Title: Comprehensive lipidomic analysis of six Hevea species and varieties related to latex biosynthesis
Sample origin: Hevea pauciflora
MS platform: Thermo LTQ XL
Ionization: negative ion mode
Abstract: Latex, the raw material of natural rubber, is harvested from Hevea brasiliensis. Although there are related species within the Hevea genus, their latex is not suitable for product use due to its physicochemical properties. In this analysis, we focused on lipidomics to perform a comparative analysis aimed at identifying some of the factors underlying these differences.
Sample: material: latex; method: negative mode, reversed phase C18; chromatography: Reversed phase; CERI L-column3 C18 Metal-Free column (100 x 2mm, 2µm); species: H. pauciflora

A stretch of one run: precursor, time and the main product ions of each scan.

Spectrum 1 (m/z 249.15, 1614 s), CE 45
105.41:100 222.82:98 228.14:92 184.29:87 130.13:86 197.49:80 197.48:80

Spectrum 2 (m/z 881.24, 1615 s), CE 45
881.23:100 750.05:30 538.46:30 132.10:30 215.85:28 100.57:28 204.06:27 157.33:27 161.33:27 372.85:27

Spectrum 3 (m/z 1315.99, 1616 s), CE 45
299.45:100 217.62:100 117.32:93 1129.33:92 112.32:90 331.26:90 579.40:90 127.66:87 422.69:86 401.66:85

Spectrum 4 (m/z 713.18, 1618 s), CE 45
713.18:100 669.20:38 144.31:17 302.42:17 421.86:17 182.70:16 128.85:16 188.84:16 174.66:16 376.02:16

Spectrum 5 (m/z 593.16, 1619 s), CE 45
593.16:100 126.10:25 193.75:23 558.25:22 326.26:22 185.33:22 180.01:22 375.99:21 111.39:20 208.12:20

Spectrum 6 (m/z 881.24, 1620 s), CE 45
881.24:100 724.26:46 818.85:41 142.15:40 213.34:37 139.61:36 298.08:36 578.24:36 605.62:36 601.76:35

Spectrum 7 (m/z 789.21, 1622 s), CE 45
789.21:100 214.67:11 553.42:11 244.72:11 635.95:11 255.85:11 137.93:11 116.17:10 235.43:10 330.31:10

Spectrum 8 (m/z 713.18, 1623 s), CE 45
713.18:100 669.18:55 160.87:26 670.19:25 223.04:25 165.94:24 411.26:23 711.40:23 195.75:23 576.30:23

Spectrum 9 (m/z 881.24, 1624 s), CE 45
881.24:100 863.22:33 403.59:33 530.86:31 234.15:30 113.58:28 377.15:28 149.64:28 205.82:28 146.02:28

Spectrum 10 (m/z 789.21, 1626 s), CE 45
789.21:100 303.20:14 634.99:14 347.19:13 151.18:12 195.60:12 184.20:12 773.69:12 115.65:12 166.13:11

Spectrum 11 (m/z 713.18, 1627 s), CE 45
713.18:100 669.18:31 670.19:26 555.56:23 229.70:21 209.54:20 295.56:20 498.32:19 449.09:19 126.80:18

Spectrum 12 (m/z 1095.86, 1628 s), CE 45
244.43:100 338.52:99 163.18:82 262.80:78 203.19:76 533.73:72 430.90:72 124.37:72 166.19:72 409.08:70

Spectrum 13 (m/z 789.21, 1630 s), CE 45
789.21:100 168.76:11 327.78:10 105.10:10 107.57:10 235.75:10 233.27:9 338.96:9 181.16:9 225.91:8

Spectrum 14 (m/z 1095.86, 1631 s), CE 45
864.38:100 606.33:96 924.14:95 234.72:90 142.63:89 246.83:89 296.60:88 837.09:88 127.17:88 653.11:88

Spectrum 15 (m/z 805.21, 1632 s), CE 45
805.21:100 150.88:59 293.12:56 151.99:56 179.21:55 238.17:53 147.70:52 177.93:52 614.22:49 188.49:48

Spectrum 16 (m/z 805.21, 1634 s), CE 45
805.20:100 145.65:51 553.53:47 118.02:42 502.46:40 204.01:39 154.54:39 201.73:39 141.24:38 129.51:37

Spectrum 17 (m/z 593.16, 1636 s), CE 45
593.16:100 133.71:19 133.39:19 506.96:19 211.69:19 229.07:19 202.56:19 195.20:19 231.33:18 494.19:18

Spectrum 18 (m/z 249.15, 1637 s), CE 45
148.81:100 147.83:87 135.30:82 121.45:81 122.33:77 141.19:75 155.72:74 185.49:74

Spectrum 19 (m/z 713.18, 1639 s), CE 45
713.18:100 669.19:37 282.62:17 486.28:15 194.67:15 138.74:15 285.36:15 488.78:15 694.12:14 307.94:14

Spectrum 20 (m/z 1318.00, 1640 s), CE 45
1129.33:100 279.23:98 391.65:76 341.02:74 287.38:70 393.71:70 826.09:70 116.58:67 132.07:67 158.67:66

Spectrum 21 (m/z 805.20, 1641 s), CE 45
805.20:100 559.06:50 687.36:48 166.37:47 616.27:46 123.26:46 179.42:45 792.86:44 675.93:44 587.22:44

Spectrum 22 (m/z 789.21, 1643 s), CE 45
789.21:100 111.39:13 605.35:13 101.85:12 153.37:12 263.36:12 548.79:12 134.07:11 391.24:11 183.41:11

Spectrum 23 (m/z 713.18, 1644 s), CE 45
713.18:100 669.20:22 136.02:16 117.35:16 543.89:16 403.42:15 123.57:15 137.30:15 580.32:14 111.58:14

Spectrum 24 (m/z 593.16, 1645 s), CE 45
593.16:100 365.22:31 252.15:29 448.55:25 372.35:25 283.92:25 181.22:24 453.20:24 283.84:24 245.50:24

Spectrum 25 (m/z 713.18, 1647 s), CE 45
713.18:100 669.19:36 112.51:14 373.17:14 302.35:14 408.09:14 200.65:12 316.22:12 101.15:12 350.60:12

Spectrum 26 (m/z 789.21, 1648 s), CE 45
789.21:100 290.11:14 472.26:12 224.13:11 296.02:10 268.14:10 322.90:10 236.73:10 214.71:10 101.17:10

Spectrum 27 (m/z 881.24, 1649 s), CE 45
881.25:100 144.52:35 306.69:33 845.77:32 153.13:32 703.14:29 681.07:29 140.61:28 129.49:28 253.00:28

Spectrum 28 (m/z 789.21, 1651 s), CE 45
789.21:100 317.72:13 293.66:12 308.28:12 100.31:12 574.34:12 216.59:12 504.42:11 119.00:11 129.59:11

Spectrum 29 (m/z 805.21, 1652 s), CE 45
805.21:100 607.30:40 698.77:36 584.59:35 554.39:35 259.97:35 120.14:34 108.24:34 276.69:33 150.50:33

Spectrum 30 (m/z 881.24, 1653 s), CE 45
881.23:100 198.86:40 122.21:39 253.29:36 220.44:36 350.79:34 308.80:33 107.98:33 101.74:32 184.95:32
